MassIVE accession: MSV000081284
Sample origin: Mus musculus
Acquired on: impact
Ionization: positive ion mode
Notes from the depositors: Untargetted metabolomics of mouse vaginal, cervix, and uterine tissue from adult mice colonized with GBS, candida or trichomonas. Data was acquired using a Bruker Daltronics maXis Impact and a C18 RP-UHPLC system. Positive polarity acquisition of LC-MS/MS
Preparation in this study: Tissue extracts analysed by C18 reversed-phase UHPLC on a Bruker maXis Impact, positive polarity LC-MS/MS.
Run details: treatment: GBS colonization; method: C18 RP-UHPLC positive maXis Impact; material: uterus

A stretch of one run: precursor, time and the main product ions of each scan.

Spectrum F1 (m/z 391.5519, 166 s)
strong (>30%): 136.075 143.113 149.025 276.481 285.488 297.486 298.484 308.491 317.491 328.493

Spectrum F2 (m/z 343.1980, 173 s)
strong (>30%): 145.049 202.106
medium (5-30%): 81.072 123.117 203.110 243.143
weak (<5%): 102.091 162.075 176.106

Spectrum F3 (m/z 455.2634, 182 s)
strong (>30%): 455.263
weak (<5%): 110.070 120.082 129.105 155.072

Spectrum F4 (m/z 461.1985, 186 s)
strong (>30%): 459.183 461.198
weak (<5%): 89.059 129.100 133.085 346.870

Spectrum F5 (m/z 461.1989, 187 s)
strong (>30%): 459.184 461.199
medium (5-30%): 129.103
weak (<5%): 89.062 110.070 285.127

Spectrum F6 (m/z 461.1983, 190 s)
strong (>30%): 461.198
medium (5-30%): 459.181
weak (<5%): 84.082 102.091 129.103 136.072 139.109 162.019

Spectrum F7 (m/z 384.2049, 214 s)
strong (>30%): 331.215 384.203
medium (5-30%): 133.085 145.049 196.087 202.109 233.063

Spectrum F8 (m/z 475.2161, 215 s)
strong (>30%): 475.214
medium (5-30%): 271.112
weak (<5%): 202.104 368.855

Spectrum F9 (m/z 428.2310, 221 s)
strong (>30%): 425.222 428.230
medium (5-30%): 89.059 133.085 177.112 202.104 207.052 240.109 251.081 425.727 426.229
weak (<5%): 403.209

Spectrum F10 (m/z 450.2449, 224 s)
strong (>30%): 447.237 450.244
medium (5-30%): 89.061 133.085 155.071 447.739
weak (<5%): 129.102 145.050 311.664 425.717

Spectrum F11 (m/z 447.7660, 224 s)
strong (>30%): 89.062 133.084 177.113 202.105 359.250

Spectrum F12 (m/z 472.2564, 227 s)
strong (>30%): 472.258
medium (5-30%): 89.061 102.091 123.115 133.086 177.110 469.250 469.755
weak (<5%): 202.108

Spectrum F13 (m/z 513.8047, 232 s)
strong (>30%): 89.061 133.087 144.077 177.111
medium (5-30%): 110.072 385.050

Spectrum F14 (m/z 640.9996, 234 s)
strong (>30%): 333.061
medium (5-30%): 86.100 334.063 602.022 603.029 622.032
weak (<5%): 110.073 129.104 136.077 155.068 159.091 540.004 582.003 640.997

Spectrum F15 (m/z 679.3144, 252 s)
strong (>30%): 679.318
medium (5-30%): 86.097 110.070 129.101

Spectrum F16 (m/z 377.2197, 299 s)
strong (>30%): 377.218
medium (5-30%): 202.107 303.150 331.215 375.204
weak (<5%): 147.078

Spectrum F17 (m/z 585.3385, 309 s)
strong (>30%): 216.123
medium (5-30%): 123.117 159.065 202.107 217.125 371.218 558.018 585.337
weak (<5%): 81.072 84.083 184.074 242.140 325.215 372.221 397.236

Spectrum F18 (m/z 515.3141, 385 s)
strong (>30%): 104.108 459.248
medium (5-30%): 86.098 146.982 313.273 460.251 478.329
weak (<5%): 184.072 314.277 515.315

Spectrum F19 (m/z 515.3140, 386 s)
strong (>30%): 104.108 459.248
medium (5-30%): 86.098 146.982 313.273 460.251 478.326
weak (<5%): 184.073 314.275

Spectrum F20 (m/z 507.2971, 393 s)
strong (>30%): 104.108 445.269 446.272
medium (5-30%): 86.098 146.982 184.072 475.209 504.347 505.288 505.349 507.298
weak (<5%): 313.270 447.278

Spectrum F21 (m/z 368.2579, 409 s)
strong (>30%): 368.258
medium (5-30%): 122.096 129.066 131.084 134.098 143.084 145.101 146.094 159.115 160.113 174.127 175.133 184.074 214.158
weak (<5%): 105.070 155.086 216.978

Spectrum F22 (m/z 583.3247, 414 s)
strong (>30%): 155.010 184.072
medium (5-30%): 95.087 98.983 143.070 173.019 186.108 267.268 283.963 317.057 341.305 342.308 459.215 477.227 495.242 499.202 510.775 558.016
weak (<5%): 110.108 421.266 478.224 583.320

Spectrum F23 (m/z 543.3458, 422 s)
strong (>30%): 104.108 487.280
medium (5-30%): 86.098 146.982 341.305 488.282
weak (<5%): 342.309 506.359 543.347

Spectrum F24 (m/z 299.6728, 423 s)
strong (>30%): 104.108 154.941 172.951 184.072 228.978
medium (5-30%): 112.993 124.998 131.002 136.932 139.033 149.013 162.947 167.025 180.956 190.963 198.965 210.968 216.947 216.978 240.097 244.024

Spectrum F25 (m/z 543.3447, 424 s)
strong (>30%): 104.108 487.279
medium (5-30%): 86.098 146.982 341.304 488.283
weak (<5%): 184.073

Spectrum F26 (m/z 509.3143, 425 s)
strong (>30%): 367.321 509.314
medium (5-30%): 98.984 155.010 184.072 336.328 339.285 368.325 507.326
weak (<5%): 309.279 338.313 463.269

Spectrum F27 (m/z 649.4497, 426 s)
strong (>30%): 184.073 649.451
weak (<5%): 185.075 341.307 646.404 647.416

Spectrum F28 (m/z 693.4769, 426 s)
strong (>30%): 184.073 693.477
weak (<5%): 185.074 311.294 341.302 342.308 487.282 495.241 511.355 549.491

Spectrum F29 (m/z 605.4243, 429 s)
strong (>30%): 605.424
medium (5-30%): 104.107 184.073 342.306 487.284
weak (<5%): 109.103 185.073 341.306 343.308 465.354 467.330 477.227 506.295 534.253 546.344 547.357 561.285 562.318

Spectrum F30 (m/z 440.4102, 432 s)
strong (>30%): 283.263 340.320 438.505 440.414
medium (5-30%): 102.093 123.116 184.074 284.269 300.290 341.322
weak (<5%): 81.072 85.066 300.259 301.287 342.325 438.243
